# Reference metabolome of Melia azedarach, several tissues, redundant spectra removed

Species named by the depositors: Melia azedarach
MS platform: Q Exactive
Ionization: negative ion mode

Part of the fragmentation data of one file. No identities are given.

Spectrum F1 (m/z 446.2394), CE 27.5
59.0138 : 0.04
61.9883 : 1.00
78.9593 : 0.03
152.9959 : 0.06
223.2072 : 0.02
267.1973 : 0.02
285.2072 : 0.04

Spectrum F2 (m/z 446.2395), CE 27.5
61.9883 : 1.00
78.9591 : 0.02

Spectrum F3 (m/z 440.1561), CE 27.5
59.0138 : 0.05
61.9883 : 1.00

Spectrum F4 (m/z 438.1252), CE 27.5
61.9883 : 1.00

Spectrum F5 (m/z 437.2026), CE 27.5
57.0345 : 0.62
59.0138 : 0.83
71.0138 : 0.29
72.9926 : 0.04
73.0295 : 0.21
83.0138 : 0.06
85.0295 : 0.21
89.0245 : 0.13
99.0089 : 0.02
99.0452 : 0.43
101.0244 : 0.31
103.0402 : 0.32
113.0244 : 0.14
113.0607 : 0.06
119.0350 : 0.07
123.0453 : 0.10
125.0245 : 0.16
161.0454 : 0.08
171.1026 : 0.21
179.0556 : 0.03
189.1131 : 0.41
203.1271 : 0.05
231.1234 : 0.06
265.0921 : 0.09
293.1224 : 0.03
293.1582 : 0.04
321.1537 : 0.03
437.1981 : 1.00

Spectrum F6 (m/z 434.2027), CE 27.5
61.9883 : 1.00
69.5355 : 0.02

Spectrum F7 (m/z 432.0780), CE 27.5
59.0138 : 0.07
61.9883 : 1.00
71.0138 : 0.02
115.0039 : 0.02
175.0247 : 0.10
182.0220 : 0.04
197.0454 : 0.07

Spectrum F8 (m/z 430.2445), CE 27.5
59.0139 : 0.09
61.9883 : 1.00

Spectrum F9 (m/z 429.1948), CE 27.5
99.9258 : 0.05
100.9337 : 0.05
115.9208 : 1.00
116.9209 : 0.04
116.9288 : 0.05
172.9547 : 0.05
429.1949 : 0.06

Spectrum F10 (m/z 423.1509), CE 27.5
57.0345 : 0.45
59.0138 : 1.00
61.9883 : 0.05
71.0139 : 0.38
73.0295 : 0.41
81.0346 : 0.12
83.0138 : 0.16
85.0295 : 0.54
89.0244 : 0.21
99.0451 : 0.25
101.0245 : 0.47
103.0401 : 0.75
113.0246 : 0.15
113.0610 : 0.22
115.0399 : 0.05
119.0349 : 0.10
125.0245 : 0.13
150.0322 : 0.10
161.0454 : 0.07
165.0556 : 0.12
175.0610 : 0.06
195.0663 : 0.12
243.1235 : 0.17
247.0826 : 0.14
265.0928 : 0.65
279.1445 : 0.08
307.1034 : 0.90
423.1447 : 0.71

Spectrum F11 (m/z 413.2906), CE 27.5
59.0138 : 1.00

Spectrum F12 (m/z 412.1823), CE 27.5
59.0138 : 0.02
61.9883 : 1.00

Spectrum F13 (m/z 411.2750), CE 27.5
59.0138 : 1.00
69.4501 : 0.07

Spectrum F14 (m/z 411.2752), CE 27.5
59.0138 : 1.00
69.2323 : 0.05

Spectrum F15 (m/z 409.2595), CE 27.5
59.0138 : 1.00
69.2036 : 0.02

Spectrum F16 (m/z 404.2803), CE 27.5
59.0137 : 0.03
61.9883 : 0.29
277.2171 : 1.00
278.2207 : 0.09

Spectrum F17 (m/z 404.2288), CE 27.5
61.9883 : 1.00
69.2724 : 0.07

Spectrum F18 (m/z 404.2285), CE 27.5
61.9883 : 1.00

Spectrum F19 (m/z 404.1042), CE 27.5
61.9883 : 1.00

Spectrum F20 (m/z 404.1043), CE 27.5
61.9883 : 1.00
69.3876 : 0.02

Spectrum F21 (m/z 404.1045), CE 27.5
61.9883 : 1.00

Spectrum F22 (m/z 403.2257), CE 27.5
59.0138 : 0.72
60.9543 : 0.05
61.9883 : 1.00
97.9278 : 0.04
343.2273 : 0.22

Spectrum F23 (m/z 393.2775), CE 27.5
88.9070 : 0.83
95.0458 : 0.83
275.1737 : 0.90
366.3171 : 1.00
389.9812 : 0.96

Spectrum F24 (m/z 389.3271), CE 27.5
59.0138 : 1.00

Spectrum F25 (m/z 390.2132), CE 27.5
59.0138 : 0.07
61.9883 : 1.00

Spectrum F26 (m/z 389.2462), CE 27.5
59.0137 : 1.00
61.9881 : 0.89
80.9650 : 0.50
142.9094 : 0.27
197.1171 : 0.35
206.8488 : 0.26
222.0947 : 0.29
230.7501 : 0.32
255.2329 : 0.29
350.0486 : 0.26

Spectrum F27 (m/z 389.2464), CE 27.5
59.0137 : 1.00
61.9883 : 0.68
176.1482 : 0.29
245.2381 : 0.30
252.2056 : 0.29
277.1327 : 0.30
344.1588 : 0.35

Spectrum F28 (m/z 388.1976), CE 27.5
61.9883 : 1.00

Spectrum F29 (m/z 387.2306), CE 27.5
59.0138 : 0.40
61.9883 : 1.00
106.8836 : 0.42
286.9680 : 0.38
379.9000 : 0.33

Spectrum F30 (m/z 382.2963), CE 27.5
59.0138 : 1.00

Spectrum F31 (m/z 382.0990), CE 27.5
61.9883 : 1.00

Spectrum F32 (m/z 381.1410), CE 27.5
59.0138 : 0.02
74.9907 : 0.25
75.9622 : 0.02
91.0221 : 0.41
93.0013 : 0.10
159.0846 : 1.00
160.0872 : 0.04
161.0639 : 0.10

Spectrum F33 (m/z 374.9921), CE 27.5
59.0138 : 0.68
156.9994 : 0.03
174.9924 : 0.24
201.0252 : 0.04
217.0028 : 1.00
218.0061 : 0.04
374.9919 : 0.08

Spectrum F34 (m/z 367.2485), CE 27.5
59.0138 : 0.05
277.2171 : 1.00
278.2207 : 0.09

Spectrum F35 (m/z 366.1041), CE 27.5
61.9883 : 1.00

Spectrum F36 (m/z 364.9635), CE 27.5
59.0138 : 0.04
61.9883 : 1.00
180.9415 : 0.08
206.9744 : 0.05
222.9519 : 0.75

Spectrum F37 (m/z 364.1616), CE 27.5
59.0138 : 1.00
60.0171 : 0.14
61.0179 : 0.07
61.9883 : 0.79
102.8624 : 0.04
129.9972 : 0.03
219.0694 : 0.10
220.0706 : 0.20
221.0697 : 0.04
246.9361 : 0.04
267.8304 : 0.04
269.1276 : 0.04
288.1358 : 0.14
302.1661 : 0.08
303.1673 : 0.10
304.1660 : 0.93
305.1649 : 0.06

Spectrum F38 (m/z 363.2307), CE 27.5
59.0138 : 1.00
67.9233 : 0.31
68.9962 : 0.30
106.9181 : 0.28
163.9795 : 0.31
170.8372 : 0.31
182.9252 : 0.28
276.9614 : 0.31
291.3593 : 0.28
301.2675 : 0.28

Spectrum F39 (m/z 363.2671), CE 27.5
56.9904 : 0.12
59.0138 : 1.00
61.9882 : 0.36
73.0902 : 0.13
94.8941 : 0.11
129.9832 : 0.12
178.1039 : 0.13
188.0679 : 0.15
259.0249 : 0.14

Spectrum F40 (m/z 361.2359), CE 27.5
59.0138 : 0.16
279.2328 : 1.00
280.2365 : 0.09
361.2361 : 0.22

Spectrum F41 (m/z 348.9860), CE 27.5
61.9883 : 1.00
162.9847 : 0.02
206.9743 : 0.80
207.9754 : 0.05

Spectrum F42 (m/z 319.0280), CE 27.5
59.0138 : 0.06
68.9957 : 0.68
71.0137 : 0.04
89.0244 : 0.03
112.9857 : 1.00
113.0246 : 0.02

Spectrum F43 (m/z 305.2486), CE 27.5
61.1855 : 0.02
61.9884 : 0.03
67.3185 : 0.02
71.1169 : 0.02
85.2640 : 0.02
91.5324 : 0.02
157.8972 : 0.02
218.3131 : 0.02
305.2485 : 1.00

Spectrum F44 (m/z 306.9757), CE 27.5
61.9883 : 1.00
164.9639 : 0.65
165.9650 : 0.03
206.9744 : 0.25
306.9753 : 0.24

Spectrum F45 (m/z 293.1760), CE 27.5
71.0138 : 0.08
177.0921 : 0.05
192.1156 : 0.07
205.1233 : 0.07
220.1468 : 0.48
221.1546 : 1.00
222.1580 : 0.05
236.1053 : 0.70
237.1092 : 0.03
293.1763 : 0.12

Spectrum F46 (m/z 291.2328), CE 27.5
59.0140 : 0.01
61.9883 : 0.08
112.9858 : 0.01
209.0126 : 0.02
228.9056 : 0.01
291.2328 : 1.00

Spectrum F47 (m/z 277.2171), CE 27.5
59.0137 : 0.01
69.4671 : 0.02
98.2027 : 0.01
277.2170 : 1.00

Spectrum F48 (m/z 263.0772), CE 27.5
59.0138 : 1.00

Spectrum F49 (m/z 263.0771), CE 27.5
59.0138 : 1.00
69.1779 : 0.04

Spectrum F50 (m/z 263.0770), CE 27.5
59.0138 : 1.00

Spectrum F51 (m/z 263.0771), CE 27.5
59.0138 : 1.00
